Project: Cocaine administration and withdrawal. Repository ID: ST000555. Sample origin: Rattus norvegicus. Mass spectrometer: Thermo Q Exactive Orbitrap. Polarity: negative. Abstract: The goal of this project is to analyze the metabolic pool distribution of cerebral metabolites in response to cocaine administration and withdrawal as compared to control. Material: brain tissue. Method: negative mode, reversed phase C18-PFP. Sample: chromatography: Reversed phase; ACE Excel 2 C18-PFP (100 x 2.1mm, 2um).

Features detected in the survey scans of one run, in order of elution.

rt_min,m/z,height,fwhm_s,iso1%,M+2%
2.93,605.9,1.1e5,3,24,-
2.93,720.3,3.8e4,5,-,-
2.93,720.9,3.3e5,3,44,-
2.93,723.0,2.1e5,3,33,22
2.93,362.1,1.9e5,5,18,-
2.94,743.1,5.5e4,3,40,-
2.94,745.2,4.5e4,3,38,-
2.95,888.6,4.8e4,1,-,-
2.99,735.9,8.6e4,2,-,-
2.99,751.9,6.0e4,2,75,25
2.99,255.1,7.0e5,2,15,2
2.99,751.0,2.8e5,2,38,16
2.99,375.2,6.4e4,2,25,-
3.00,773.1,4.1e4,2,35,-
3.01,350.1,4.7e4,2,19,9
3.07,265.1,3.9e5,2,14,6
3.07,530.9,6.4e4,2,36,-
3.08,970.3,7.6e4,3,38,-
3.08,293.1,1.4e5,2,16,8
3.11,226.1,1.3e5,2,20,29
3.11,486.0,9.0e4,2,-,-
3.11,619.4,4.6e4,4,32,11
3.11,511.0,4.3e4,3,26,-
3.12,242.0,1.0e6,2,10,-
3.12,244.0,9.6e5,2,9,1
3.12,486.8,2.7e5,2,30,-
3.12,484.8,1.5e5,2,-,-
3.12,488.8,1.3e5,2,22,-
3.12,509.1,8.7e4,3,21,-
3.12,998.7,5.2e4,2,33,-
3.12,507.0,4.5e4,3,28,-
3.13,528.2,6.1e4,2,36,-
3.46,952.7,9.9e4,3,-,-
3.46,850.7,1.8e5,2,23,5
3.46,952.2,9.5e4,3,-,-
3.46,861.6,5.1e4,2,35,7
3.47,894.8,4.9e4,3,68,18
3.49,329.3,5.7e4,2,20,-
3.53,849.5,7.1e4,2,64,-
3.60,798.8,7.1e4,2,34,-
3.60,451.4,1.0e5,2,27,5
3.72,881.6,7.8e4,3,27,-
3.74,257.2,4.5e4,2,14,4
3.79,831.0,4.8e4,3,10,-
3.81,869.5,5.1e4,3,47,16
3.83,457.2,5.1e4,2,36,11
3.84,665.7,4.9e4,2,6,-
3.92,796.0,6.1e4,3,7,-
3.92,596.9,4.9e4,2,-,-
3.93,647.7,5.2e4,2,18,-
3.93,863.8,5.3e4,2,28,-
3.98,670.3,4.9e4,3,18,-
3.98,838.2,3.9e4,2,8,4
4.03,930.5,3.8e4,3,22,-
4.06,158.1,2.4e6,2,9,1
4.07,157.2,4.0e5,2,-,-
4.07,156.3,6.0e4,2,-,-
4.08,355.2,5.3e4,2,17,-
4.11,487.3,9.7e5,2,27,6
4.11,243.3,3.0e5,2,4,-
4.11,509.3,1.2e5,3,26,9
4.11,975.4,1.1e5,2,52,22
4.11,997.5,7.3e4,2,45,19
4.12,274.2,4.2e4,2,16,-
4.13,879.8,4.2e4,3,90,-
4.13,283.2,1.4e5,2,18,4
4.17,444.2,9.1e4,2,24,-
4.25,414.4,3.9e4,3,31,9
4.26,804.2,4.0e4,2,-,-
4.28,281.1,4.8e4,2,14,-
4.40,285.2,3.2e5,2,19,3
4.40,307.2,3.8e4,2,16,-
4.46,471.3,6.0e4,2,30,9
4.46,309.3,5.9e4,2,23,-
4.46,444.3,5.3e4,2,29,-
4.51,471.3,1.3e5,2,27,6
4.51,493.3,4.5e4,2,27,10
4.54,333.2,1.9e5,2,23,-
4.60,157.1,6.6e4,2,10,-
4.62,335.2,7.3e4,2,19,27
4.62,239.2,8.8e4,2,16,-
4.65,293.2,5.5e5,2,18,3
4.65,377.0,5.2e4,2,21,-
4.67,311.3,6.6e5,2,19,3
4.67,333.3,7.7e4,2,19,-
4.67,155.1,7.2e4,2,-,-
4.68,243.2,1.3e5,2,12,-
4.69,305.2,5.4e4,2,17,8
4.71,335.2,4.4e4,2,24,-
4.73,422.3,5.6e4,2,28,-
4.80,382.0,5.8e4,2,21,25
4.81,380.0,1.1e5,2,39,-
4.82,422.3,1.3e5,2,24,10
4.86,999.8,3.8e4,2,-,-
4.87,313.3,4.1e5,2,20,3
4.87,277.2,5.2e4,2,24,-
4.87,156.2,4.8e4,2,-,-
4.87,213.2,3.8e4,2,13,-
4.88,361.3,6.7e4,2,23,-
4.88,455.3,3.8e4,2,21,-
4.89,397.3,4.0e4,2,25,-
4.90,190.2,6.0e6,2,11,1
4.90,189.5,1.8e6,2,-,-
4.90,188.4,2.3e5,2,-,-
4.90,381.1,4.5e4,2,20,-
4.91,241.2,7.4e5,3,15,4
4.91,215.1,1.0e5,2,18,-
4.93,171.2,6.0e4,2,11,-
4.95,422.3,1.1e5,2,28,11
4.98,412.9,9.9e4,2,8,-
4.98,514.4,8.2e4,1,32,14
4.98,474.9,4.2e4,2,-,-
4.99,422.3,4.6e4,2,35,-
4.99,497.2,4.1e4,3,28,23
5.00,243.2,2.8e5,2,15,-
5.01,241.2,4.1e5,2,17,-
5.01,407.4,6.8e5,2,28,6
5.01,837.6,9.1e4,3,60,20
5.01,491.0,8.7e4,2,34,-
5.01,815.4,6.5e4,2,38,12
5.03,223.2,9.0e4,2,18,-
5.03,279.2,6.6e4,2,22,-
5.03,227.1,4.2e4,2,-,-
5.05,243.2,1.4e6,2,15,2
5.06,221.2,2.0e6,2,15,-
5.06,269.2,3.3e5,3,19,-
5.06,267.1,5.8e4,2,-,-
5.06,316.2,4.4e4,4,-,-
5.07,255.2,1.8e5,2,15,-
5.07,197.2,1.5e5,2,16,-
5.07,327.3,6.3e4,2,17,-
5.08,277.1,5.5e5,2,16,-
5.08,462.9,5.9e4,2,-,-
5.10,249.2,2.0e5,2,24,-
5.12,295.2,2.1e5,3,20,-
5.12,241.2,2.0e5,2,14,-
5.12,293.3,4.3e4,7,-,-
5.13,659.3,8.6e4,2,40,-
5.13,681.2,6.2e4,2,31,-
5.13,271.3,7.3e5,3,17,3
5.13,317.1,2.5e5,2,21,-
5.13,337.1,4.2e4,3,21,-
5.14,635.3,4.4e5,2,27,7
5.14,657.3,1.7e5,2,33,-
5.16,391.4,1.5e5,2,22,8
5.16,267.2,8.7e4,2,29,-
5.16,319.2,5.6e4,3,28,-
5.16,457.4,4.0e4,2,39,27
5.16,223.2,2.2e6,1,17,-
5.17,247.1,1.0e7,1,16,2
5.17,211.2,2.9e5,1,15,-
5.17,494.9,1.1e5,1,-,-
5.17,398.5,3.8e4,2,-,-
5.17,199.2,1.3e6,2,13,1
5.17,297.2,7.3e5,2,22,-
5.17,661.2,2.5e5,3,31,-
5.17,683.3,1.4e5,2,35,8
5.18,661.3,2.6e5,3,29,-
5.18,330.4,5.9e4,2,-,-
5.19,285.3,8.8e4,2,-,-
5.19,445.2,6.1e4,2,42,-
5.19,265.2,5.7e4,2,24,25
5.20,397.2,8.2e4,2,-,-
5.22,225.2,6.7e6,2,15,2
5.22,354.9,1.2e5,5,25,-
5.22,286.2,1.0e5,2,16,-
5.22,265.2,8.3e4,2,-,-
5.22,261.3,6.0e4,2,28,-
5.22,357.0,4.6e4,2,24,-
5.23,297.2,6.9e5,2,22,-
5.23,282.3,6.6e4,6,-,-
5.23,249.2,1.3e7,2,16,2
5.23,498.9,2.1e5,2,36,-
5.23,474.8,1.1e5,2,-,-
5.23,501.2,9.7e4,2,27,-
5.23,346.3,4.5e4,2,-,-
5.24,294.9,1.3e5,2,25,-
5.24,273.2,9.8e4,2,13,-
5.24,237.3,6.9e4,3,24,-
5.24,441.3,6.8e4,2,21,-
5.24,398.2,6.5e4,5,-,-
5.24,293.2,4.4e4,3,-,-
5.25,213.2,1.4e7,2,16,1
5.25,299.3,2.3e6,2,21,3
5.25,281.3,3.1e5,5,-,-
5.25,591.3,1.0e5,2,18,-
5.25,259.1,7.0e4,2,15,-
5.25,427.8,4.8e4,1,-,-
5.26,233.2,5.1e4,1,-,-
5.27,275.2,4.2e6,2,19,2
5.27,398.9,1.9e5,3,24,-
5.27,394.9,5.9e4,3,30,-
5.27,263.2,5.6e4,3,-,-
5.28,311.2,6.4e5,2,18,7
5.28,876.3,4.1e4,7,-,-
5.28,251.2,2.9e6,2,18,-
5.28,239.2,1.2e6,2,16,-
5.28,291.2,7.0e4,2,-,-
5.28,542.2,4.7e4,1,53,-
5.28,862.3,4.3e4,6,-,-
